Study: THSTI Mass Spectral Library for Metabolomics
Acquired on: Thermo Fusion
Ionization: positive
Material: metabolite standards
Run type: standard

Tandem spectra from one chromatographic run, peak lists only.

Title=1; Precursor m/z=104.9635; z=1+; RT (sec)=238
63.966 / 2; 79.022 / 3; 81.001 / 17; 90.948 / 5; 91.058 / 100; 93.037 / 5; 95.017 / 22; 95.050 / 4;
96.996 / 25

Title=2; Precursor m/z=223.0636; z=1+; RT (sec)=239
52.017 / 50; 66.958 / 60; 107.963 / 60; 125.909 / 45; 169.165 / 52; 207.243 / 57; 209.013 / 100

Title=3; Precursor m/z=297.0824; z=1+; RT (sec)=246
84.016 / 10; 136.062 / 15; 157.144 / 11; 215.103 / 10; 250.084 / 9; 267.001 / 46; 283.031 / 100

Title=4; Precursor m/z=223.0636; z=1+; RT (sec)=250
50.789 / 15; 53.676 / 13; 56.425 / 17; 61.888 / 16; 173.524 / 100; 205.124 / 15; 209.013 / 19

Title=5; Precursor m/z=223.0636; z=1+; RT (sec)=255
56.753 / 12; 90.773 / 15; 119.856 / 13; 136.677 / 14; 149.900 / 16; 154.690 / 16; 173.525 / 100; 209.013 / 30

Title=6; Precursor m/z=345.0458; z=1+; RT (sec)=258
69.084 / 46; 78.019 / 37; 81.034 / 100; 153.007 / 45; 154.941 / 56; 194.047 / 58; 199.798 / 53

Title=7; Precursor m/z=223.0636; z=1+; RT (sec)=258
63.919 / 95; 68.888 / 100; 70.903 / 88; 183.016 / 99

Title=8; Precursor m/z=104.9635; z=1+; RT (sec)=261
65.950 / 2; 79.022 / 3; 81.001 / 21; 82.931 / 3; 90.948 / 10; 91.058 / 100; 93.037 / 10; 95.016 / 22;
95.050 / 6; 96.995 / 22; 97.929 / 2; 97.985 / 3

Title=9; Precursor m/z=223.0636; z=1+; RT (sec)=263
52.563 / 19; 54.391 / 17; 58.926 / 20; 116.174 / 20; 116.393 / 18; 125.191 / 19; 173.526 / 100; 187.992 / 21;
209.013 / 26; 218.714 / 20

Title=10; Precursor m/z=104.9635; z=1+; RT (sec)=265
71.009 / 3; 71.913 / 3; 81.001 / 16; 81.870 / 3; 90.948 / 5; 91.058 / 100; 93.037 / 6; 95.017 / 21;
95.050 / 7; 96.993 / 2; 96.996 / 16; 103.055 / 3

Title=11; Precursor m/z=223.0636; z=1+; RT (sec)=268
65.081 / 75; 92.075 / 73; 94.878 / 81; 105.116 / 85; 117.042 / 73; 183.197 / 88; 209.014 / 100

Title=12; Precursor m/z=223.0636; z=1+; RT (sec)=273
51.517 / 20; 59.452 / 21; 59.549 / 19; 60.324 / 22; 69.557 / 21; 101.197 / 20; 127.612 / 20; 128.810 / 20;
131.029 / 22; 173.526 / 100; 206.721 / 24
